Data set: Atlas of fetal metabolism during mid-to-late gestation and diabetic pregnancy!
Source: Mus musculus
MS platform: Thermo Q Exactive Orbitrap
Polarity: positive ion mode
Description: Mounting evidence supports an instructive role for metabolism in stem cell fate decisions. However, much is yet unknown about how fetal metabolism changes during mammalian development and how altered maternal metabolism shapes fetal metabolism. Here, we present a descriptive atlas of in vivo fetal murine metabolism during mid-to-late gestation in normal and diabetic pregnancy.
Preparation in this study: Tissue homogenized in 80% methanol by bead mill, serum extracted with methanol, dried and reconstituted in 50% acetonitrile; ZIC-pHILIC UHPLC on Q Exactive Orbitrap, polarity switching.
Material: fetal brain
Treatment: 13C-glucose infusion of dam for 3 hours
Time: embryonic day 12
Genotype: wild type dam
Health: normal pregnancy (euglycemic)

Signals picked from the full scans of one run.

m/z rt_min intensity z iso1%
260.9965 15.94 5.3e3 - -
187.9444 15.94 4.1e3 - -
213.1313 15.94 3.9e3 - -
212.0718 16.00 1.6e4 - -
202.0680 16.00 1.3e4 - -
128.0816 16.00 4.0e3 - -
150.0262 16.06 3.4e3 - -
261.9450 16.18 5.2e3 - -
274.9929 16.24 3.0e4 - -
212.0527 16.24 1.4e4 - -
139.1113 16.24 3.7e3 - -
212.1781 16.29 4.7e4 - -
280.9827 16.29 1.0e4 - -
156.9902 16.29 6.5e3 - -
375.9238 16.29 4.3e3 - -
172.1093 16.29 3.9e3 - -
452.8791 16.36 1.2e4 - -
198.0161 16.36 4.8e3 - -
379.8982 16.36 4.6e3 - -
144.1379 16.36 4.6e3 - -
178.9856 16.36 4.1e3 - -
299.9554 16.36 4.1e3 - -
239.1481 16.36 3.9e3 - -
212.0579 16.41 3.8e4 - -
346.9805 16.41 3.5e4 - -
375.9357 16.41 2.3e4 - -
275.9771 16.41 7.2e3 - -
137.9800 16.41 4.8e3 - -
282.9717 16.41 4.5e3 - -
251.9925 16.41 4.1e3 - -
256.9823 16.47 9.3e3 - -
258.1185 16.47 7.0e3 - -
334.9597 16.47 4.9e3 - -
100.0395 16.47 4.5e3 - -
199.0138 16.47 4.4e3 - -
174.0129 16.47 4.1e3 - -
378.8991 16.53 2.0e4 - -
269.0034 16.53 1.2e4 - -
216.0473 16.53 1.1e4 - -
311.9436 16.53 9.2e3 - -
247.9819 16.53 8.6e3 - -
199.9793 16.53 7.3e3 - -
352.9359 16.53 6.3e3 - -
223.9792 16.53 5.8e3 - -
136.9458 16.53 5.6e3 - -
450.0086 16.53 5.5e3 - -
112.0757 16.53 4.9e3 - -
178.9024 16.53 4.6e3 - -
118.0905 16.53 4.6e3 - -
138.0658 16.53 4.4e3 - -
175.1072 16.53 4.0e3 - -
154.0858 16.53 3.6e3 - -
213.1227 16.53 3.6e3 - -
213.1321 16.59 4.6e3 - -
300.9217 16.64 1.3e4 - -
437.9233 16.64 8.5e3 - -
180.0023 16.64 6.1e3 - -
245.0191 16.64 5.8e3 - -
183.0974 16.64 4.8e3 - -
281.9694 16.64 4.3e3 - -
421.3200 16.64 3.9e3 - -
212.1239 16.70 2.2e4 - -
373.9436 16.70 1.5e4 - -
403.9362 16.70 8.8e3 - -
194.0977 16.70 5.7e3 - -
419.9134 16.70 5.6e3 - -
213.0640 16.70 5.2e3 - -
342.1685 16.70 4.8e3 - -
354.0342 16.70 4.3e3 - -
250.9933 16.76 3.2e4 - -
120.0235 16.76 1.3e4 - -
199.9954 16.76 1.2e4 - -
325.9593 16.76 6.3e3 - -
110.0713 16.76 3.8e3 - -
351.9359 16.82 3.9e4 - -
274.9429 16.82 1.7e4 - -
233.9669 16.82 1.5e4 - -
277.9564 16.82 1.3e4 - -
437.8972 16.82 7.7e3 - -
102.0131 16.82 7.7e3 - -
212.1199 16.82 7.6e3 - -
271.2256 16.82 5.1e3 - -
204.1591 16.82 4.4e3 - -
118.0904 16.82 4.2e3 - -
352.9196 16.82 4.2e3 - -
288.2519 16.82 3.6e3 - -
174.0005 16.87 1.7e4 - -
352.9701 16.87 7.8e3 - -
156.0022 16.87 7.2e3 - -
337.9393 16.87 5.7e3 - -
155.9897 16.87 5.5e3 - -
316.9898 16.87 5.2e3 - -
259.9619 16.87 4.2e3 - -
312.9988 16.87 4.0e3 - -
253.9661 16.87 3.5e3 - -
143.0392 16.93 1.6e5 1 5
197.0163 16.93 7.3e4 - -
297.9590 16.93 3.3e4 - -
212.0645 16.93 2.4e4 - -
453.9010 16.93 8.0e3 - -
215.1631 16.93 6.3e3 - -
203.9930 16.93 5.0e3 - -
289.9327 16.93 4.9e3 - -
360.9010 16.93 4.7e3 - -
171.0531 16.93 4.2e3 - -
158.9215 16.93 3.9e3 - -
212.0124 16.99 5.3e4 - -
198.0004 16.99 3.6e4 - -
251.9772 16.99 2.3e4 - -
294.0241 16.99 9.6e3 - -
249.1953 16.99 3.6e3 - -
273.9590 17.05 5.2e4 - -
173.0164 17.05 1.8e4 - -
143.0698 17.05 4.9e3 - -
202.9173 17.05 4.9e3 - -
268.1028 17.05 4.0e3 - -
434.8662 17.05 4.0e3 - -
139.1113 17.05 3.9e3 - -
195.9822 17.11 2.5e4 - -
212.1350 17.11 1.3e4 - -
356.0043 17.11 5.5e3 - -
223.9853 17.11 5.4e3 - -
222.9648 17.11 5.3e3 - -
220.9187 17.17 4.8e3 - -
215.9727 17.22 8.8e3 - -
538.8375 17.22 7.6e3 - -
476.8500 17.22 4.1e3 - -
418.8915 17.27 2.4e4 1 21
321.9118 17.27 6.0e3 - -
299.9552 17.27 4.6e3 - -
374.9019 17.33 2.7e4 1 16
104.0590 17.33 4.2e3 - -
212.0717 17.39 1.0e4 - -
438.8386 17.45 8.2e3 - -
222.9456 17.45 6.7e3 - -
536.8610 17.45 5.9e3 - -
239.1481 17.45 4.5e3 - -
212.1264 17.51 4.9e4 - -
162.9285 17.51 3.2e4 - -
126.0524 17.51 1.9e4 - -
278.9268 17.51 5.5e3 - -
161.0496 17.51 5.4e3 - -
95.0398 17.51 5.2e3 - -
140.9587 17.51 4.9e3 - -
157.0854 17.51 4.8e3 - -
458.8453 17.51 4.7e3 - -
120.9721 17.57 4.1e4 - -
219.9822 17.57 3.3e4 - -
422.8624 17.57 1.4e4 - -
196.9663 17.57 9.6e3 - -
178.9681 17.57 8.7e3 - -
198.9612 17.57 7.1e3 - -
212.1207 17.57 5.4e3 - -
153.0502 17.57 4.3e3 - -
144.1379 17.57 4.1e3 - -
258.9277 17.57 3.4e3 - -
212.1750 17.62 5.2e4 - -
203.9552 17.62 3.0e4 - -
340.9143 17.62 2.2e4 - -
136.9495 17.62 1.5e4 - -
378.8729 17.62 1.1e4 - -
458.8839 17.62 7.6e3 - -
220.1769 17.62 5.1e3 - -
188.0266 17.62 4.7e3 - -
138.0701 17.62 4.2e3 - -
195.9766 17.62 4.1e3 - -
174.1484 17.62 3.7e3 - -
213.0639 17.62 3.6e3 - -
306.9271 17.68 9.6e3 - -
201.1230 17.68 5.0e3 - -
244.9018 17.68 4.7e3 - -
296.9249 17.74 2.7e4 - -
362.8961 17.74 1.9e4 - -
524.8553 17.74 1.1e4 - -
384.9037 17.74 9.3e3 - -
218.8947 17.74 8.0e3 - -
462.8562 17.74 7.2e3 - -
161.9983 17.74 6.3e3 - -
167.0464 17.74 5.8e3 - -
121.9729 17.74 5.8e3 - -
146.9251 17.74 5.4e3 - -
260.9109 17.74 5.4e3 - -
122.9696 17.74 5.2e3 - -
186.0449 17.74 5.0e3 - -
240.9178 17.74 4.8e3 - -
156.1379 17.74 4.2e3 - -
284.8663 17.74 4.2e3 - -
186.9435 17.79 8.2e4 1 13
164.9295 17.79 3.4e4 - -
218.9479 17.79 2.9e4 - -
406.8858 17.79 1.7e4 - -
212.1152 17.79 9.6e3 - -
528.8275 17.79 7.7e3 - -
264.9325 17.79 7.4e3 - -
139.0290 17.79 6.5e3 - -
266.9137 17.79 5.8e3 - -
202.9210 17.85 6.9e4 - -
212.0148 17.85 3.0e4 - -
296.0502 17.85 1.7e4 - -
186.9113 17.85 1.5e4 - -
